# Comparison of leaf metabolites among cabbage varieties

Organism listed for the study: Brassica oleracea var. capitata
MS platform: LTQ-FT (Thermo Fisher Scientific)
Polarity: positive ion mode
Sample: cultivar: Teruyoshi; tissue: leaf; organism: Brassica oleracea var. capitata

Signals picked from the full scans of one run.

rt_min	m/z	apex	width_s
17.10	205.097	3.8e5	10
17.10	246.123	1.7e5	10
17.10	205.096	1.1e5	10
17.10	205.094	7.0e4	8
17.12	653.158	3.2e5	10
17.12	670.184	1.4e5	5
17.12	857.248	8.7e4	8
17.18	483.121	2.8e5	18
17.18	931.183	1.5e5	14
17.22	449.068	1.8e5	7
17.22	369.108	1.8e5	16
17.22	834.200	9.6e4	12
17.22	369.115	7.6e4	10
17.22	897.130	5.8e4	10
17.22	1057.341	5.2e4	16
17.25	466.095	9.0e5	14
17.25	369.111	8.7e5	14
17.25	817.173	4.0e5	10
17.25	1101.696	2.4e5	14
17.25	914.156	1.5e5	10
17.25	369.102	1.4e5	14
17.25	817.156	6.9e4	10
17.25	817.129	6.5e4	10
17.25	544.014	4.3e4	18
17.33	377.041	6.9e4	284
17.46	377.041	7.8e4	137
17.58	566.207	2.5e5	9
17.58	351.166	8.8e4	9
17.67	702.296	1.8e5	9
17.79	380.032	1.1e5	39
17.83	235.180	2.8e5	80
17.83	378.031	7.0e4	703
17.83	378.025	5.7e4	424
17.86	469.353	4.4e4	64
18.12	380.032	1.2e5	50
18.16	235.180	2.6e5	9
18.21	404.154	5.1e4	10
18.24	386.050	2.7e5	9
18.24	386.047	5.6e4	10
18.36	339.107	2.7e5	9
18.36	339.104	6.0e4	11
18.38	355.102	2.0e5	14
18.38	266.232	4.4e4	127
18.43	319.152	5.7e4	11
18.45	318.156	1.2e6	9
18.45	318.153	2.5e5	9
18.45	318.149	2.4e5	9
18.48	235.180	2.7e5	41
18.48	319.159	2.4e5	11
18.51	378.035	3.9e5	713
18.61	700.280	2.8e5	8
18.74	496.105	7.1e5	13
18.74	399.122	6.8e5	13
18.74	877.194	1.3e5	8
18.74	513.132	1.1e5	13
18.74	479.078	1.1e5	13
18.74	974.176	1.1e5	8
18.74	991.203	6.4e4	8
18.74	1087.352	4.6e4	13
18.88	470.104	2.0e5	9
18.92	457.127	1.5e5	6
18.92	236.184	5.2e4	27
18.95	387.128	6.5e4	11
18.95	369.118	4.6e4	11
18.98	613.126	8.3e4	9
19.06	332.171	1.4e5	11
19.10	633.202	1.1e5	9
19.19	663.212	7.7e4	9
19.31	235.180	2.8e5	25
19.34	404.155	2.4e5	9
19.34	310.165	2.1e5	7
19.34	790.276	7.0e4	9
19.37	556.105	8.7e5	9
19.43	236.184	6.4e4	31
19.46	387.201	3.0e5	9
19.46	387.197	6.1e4	9
19.46	469.353	4.7e4	54
19.46	387.191	4.7e4	9
19.46	404.227	4.2e4	7
19.58	379.038	6.1e4	97
19.61	236.184	5.7e4	20
19.84	266.232	4.6e4	44
19.91	556.105	6.7e4	9
19.96	235.180	2.9e5	44
20.06	236.184	4.4e4	8
20.19	236.184	6.7e4	31
20.22	339.107	6.0e4	11
20.29	235.180	3.1e5	16
20.41	308.106	7.9e4	7
20.44	235.180	2.9e5	16
20.44	377.041	7.4e4	73
20.44	772.265	5.8e4	9
20.44	341.134	4.3e4	8
20.47	251.085	2.3e5	8
20.47	251.083	4.7e4	10
20.54	496.105	4.2e4	9
20.76	418.022	1.9e5	9
20.76	420.018	4.9e4	6
20.90	540.612	5.4e4	55
20.99	437.148	1.6e6	8
